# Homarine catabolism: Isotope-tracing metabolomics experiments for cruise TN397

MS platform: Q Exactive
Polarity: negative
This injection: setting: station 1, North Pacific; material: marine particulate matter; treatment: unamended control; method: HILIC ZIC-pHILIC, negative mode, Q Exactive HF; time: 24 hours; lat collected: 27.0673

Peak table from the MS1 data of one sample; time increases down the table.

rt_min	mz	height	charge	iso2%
10.81	625.9937	7.4e4	1	-
10.81	837.3400	6.0e4	-	-
10.81	621.0007	5.4e4	-	-
10.81	332.4787	5.3e4	-	-
10.81	499.6568	4.6e4	-	-
10.81	693.3362	4.5e4	-	-
10.81	434.4910	4.5e4	-	-
10.81	544.4918	4.4e4	-	-
10.81	677.0012	4.4e4	-	-
10.81	69.9370	4.1e4	-	-
10.81	594.4994	4.0e4	-	-
10.83	356.9831	2.3e5	-	-
10.83	330.4815	2.1e5	-	-
10.83	246.9823	1.8e5	-	-
10.83	355.9845	1.4e5	-	-
10.83	407.9893	1.4e5	-	-
10.83	411.9835	1.1e5	1	30
10.83	461.9914	9.3e4	-	-
10.83	353.9876	6.9e4	-	-
10.83	435.4896	6.3e4	-	-
10.83	174.0767	5.4e4	-	-
10.83	569.9941	5.3e4	-	-
10.83	492.4866	4.8e4	1	-
10.83	487.4946	4.7e4	-	-
10.83	659.9967	4.3e4	-	-
10.83	783.0062	4.1e4	-	-
10.83	458.9961	4.0e4	-	-
10.84	436.4882	7.8e4	-	-
10.84	252.9735	6.7e4	-	-
10.84	488.4928	6.6e4	-	-
10.84	438.4854	5.3e4	-	-
10.84	840.0037	5.2e4	-	-
10.84	694.0025	5.0e4	-	-
10.86	621.9991	6.5e4	-	-
10.91	94.9239	3.5e5	-	-
10.91	199.0044	1.0e5	-	-
10.92	114.9193	1.0e5	-	-
10.92	118.0499	4.7e4	-	-
10.92	217.0481	4.1e4	-	-
10.94	126.9025	1.5e5	-	-
10.95	99.0188	9.4e4	-	-
10.97	146.8658	2.3e5	-	-
10.97	144.8688	2.2e5	-	-
10.97	61.0011	1.6e5	-	-
10.97	148.8629	8.1e4	-	-
10.99	92.9588	3.0e5	1	39
10.99	134.8826	2.7e5	-	-
10.99	232.9246	7.7e4	-	-
10.99	100.9699	6.9e4	-	-
10.99	312.9088	5.0e4	-	-
10.99	135.8938	4.6e4	-	-
10.99	108.9009	4.4e4	-	-
11.00	61.0166	3.2e5	-	-
11.00	159.9046	1.6e5	-	-
11.00	136.8907	1.5e5	-	-
11.00	108.9364	1.2e5	-	-
11.00	209.9338	9.3e4	-	-
11.00	286.9121	8.2e4	-	-
11.00	186.0432	4.1e4	-	-
11.02	210.9314	3.8e5	-	-
11.02	91.0209	2.7e5	-	-
11.02	182.9295	1.1e5	-	-
11.02	74.9607	5.6e4	-	-
11.02	167.0569	4.8e4	-	-
11.03	112.9845	8.3e4	-	-
11.03	120.0193	6.6e4	-	-
11.03	169.8333	6.3e4	-	-
11.03	170.8326	5.8e4	-	-
11.03	150.9496	5.3e4	-	-
11.03	166.0614	4.8e4	-	-
11.03	151.0617	4.6e4	-	-
11.03	191.0932	4.1e4	-	-
11.05	123.0190	5.9e4	-	-
11.05	167.8360	4.4e4	-	-
11.06	122.0349	2.2e5	-	-
11.06	61.0270	9.6e4	-	-
11.06	114.0186	9.0e4	-	-
11.06	214.0804	7.6e4	-	-
11.06	140.0456	5.8e4	-	-
11.06	216.0888	5.2e4	-	-
11.06	73.0157	5.0e4	-	-
11.08	101.0232	1.5e5	-	-
11.08	225.0891	4.1e4	-	-
11.09	61.0175	2.9e5	-	-
11.11	162.0778	7.4e4	-	-
11.11	152.9703	5.4e4	-	-
11.13	154.0614	6.5e4	-	-
11.13	232.9246	5.9e4	-	-
11.16	173.9568	7.0e4	-	-
11.16	135.9701	4.7e4	-	-
11.16	150.9373	4.3e4	-	-
11.17	84.0272	5.9e4	-	-
11.17	172.9761	4.9e4	-	-
11.17	174.9542	4.5e4	-	-
11.19	154.9466	1.8e5	-	-
11.19	148.9610	1.0e5	-	-
11.19	134.9810	5.5e4	-	-
11.21	140.9647	7.8e4	-	-
11.21	165.0401	4.9e4	-	-
11.21	133.9842	4.9e4	-	-
11.22	143.0706	4.8e4	-	-
11.22	215.0326	4.2e4	-	-
11.22	312.1303	4.0e4	-	-
11.24	122.0349	2.1e5	-	-
11.24	95.9750	2.1e5	-	-
11.24	85.0283	1.7e5	-	-
11.24	146.0351	8.6e4	-	-
11.24	184.0622	5.4e4	-	-
11.24	147.0296	4.6e4	-	-
11.24	115.0291	4.5e4	-	-
11.24	151.0392	4.1e4	-	-
11.25	129.0184	4.0e5	-	-
11.25	210.0783	5.4e4	-	-
11.27	112.0393	4.6e4	-	-
11.31	161.0825	6.7e4	-	-
11.31	135.0303	5.6e4	-	-
11.33	122.0349	2.9e5	-	-
11.33	94.0035	6.8e4	-	-
11.33	237.0614	6.0e4	-	-
11.33	201.0777	5.6e4	-	-
11.33	157.0114	5.5e4	-	-
11.33	164.0821	5.3e4	-	-
11.33	183.0670	5.1e4	-	-
11.33	280.1040	4.8e4	-	-
11.33	178.0364	4.4e4	-	-
11.34	82.9598	6.0e4	-	-
11.34	80.0107	4.3e4	-	-
11.36	76.9868	2.4e5	-	-
11.36	441.0375	1.9e5	-	-
11.36	289.0543	1.4e5	-	-
11.36	61.0368	5.6e4	-	-
11.36	307.0526	5.0e4	-	-
11.36	151.0505	4.4e4	-	-
11.36	103.0390	4.0e4	-	-
11.38	61.1152	2.4e5	-	-
11.38	61.0271	9.5e4	-	-
11.38	347.0325	5.2e4	-	-
11.42	88.0393	8.9e4	-	-
11.44	289.0417	1.8e5	1	-
11.44	331.1148	5.8e4	-	-
11.44	94.0036	5.6e4	-	-
11.44	205.0722	4.8e4	-	-
11.44	270.0802	4.0e4	-	-
11.45	61.0040	1.0e5	-	-
11.45	61.0430	5.3e4	-	-
11.45	195.0506	5.2e4	-	-
11.47	122.0348	2.8e5	-	-
11.47	99.9691	7.0e4	-	-
11.48	173.0454	1.1e5	-	-
11.48	202.0729	1.1e5	-	-
11.48	134.9809	7.1e4	-	-
11.48	158.0464	5.9e4	-	-
11.50	179.0566	5.5e4	-	-
11.51	215.0325	4.5e4	-	-
11.53	100.9845	1.2e5	-	-
11.53	249.9702	1.1e5	-	-
11.53	219.0508	6.7e4	-	-
11.55	117.0182	1.0e5	-	-
11.55	243.0992	6.8e4	-	-
11.55	164.0823	6.3e4	-	-
11.55	110.0237	5.6e4	-	-
11.56	318.0958	5.5e4	-	-
11.56	94.0368	4.3e4	-	-
11.58	172.9763	5.6e4	-	-
11.59	71.0127	2.3e5	-	-
11.59	133.0398	1.1e5	-	-
11.59	135.0554	7.5e4	-	-
11.59	174.0778	6.7e4	-	-
11.59	171.0057	6.0e4	-	-
11.59	178.0616	4.2e4	-	-
11.61	81.0446	3.9e5	-	-
11.61	76.9868	3.7e5	-	-
11.61	124.0506	3.5e5	-	-
11.61	65.9973	3.2e5	-	-
11.61	90.0086	2.7e5	-	-
11.61	138.0663	2.5e5	-	-
11.61	147.0667	2.2e5	-	-
11.61	111.0189	2.1e5	-	-
11.61	84.0192	1.7e5	-	-
11.61	177.0776	1.5e5	-	-
11.61	152.0457	1.4e5	-	-
11.61	216.0889	1.2e5	-	-
11.61	94.0036	1.1e5	-	-
11.61	73.0157	8.7e4	-	-
11.61	119.0604	8.4e4	-	-
11.61	135.0302	8.3e4	-	-
11.61	191.0933	7.4e4	-	-
11.61	151.0617	7.4e4	-	-
11.61	123.0189	7.3e4	-	-
11.61	94.0400	7.2e4	-	-
11.61	137.0459	6.9e4	-	-
11.61	79.0290	6.6e4	-	-
11.61	146.0544	5.8e4	-	-
11.61	142.0401	4.4e4	-	-
11.61	113.0233	4.1e4	-	-
11.62	61.9981	1.2e5	-	-
11.62	61.0368	7.0e4	-	-
11.62	150.9373	5.9e4	-	-
11.62	136.9571	5.0e4	-	-
11.62	126.0299	4.4e4	-	-
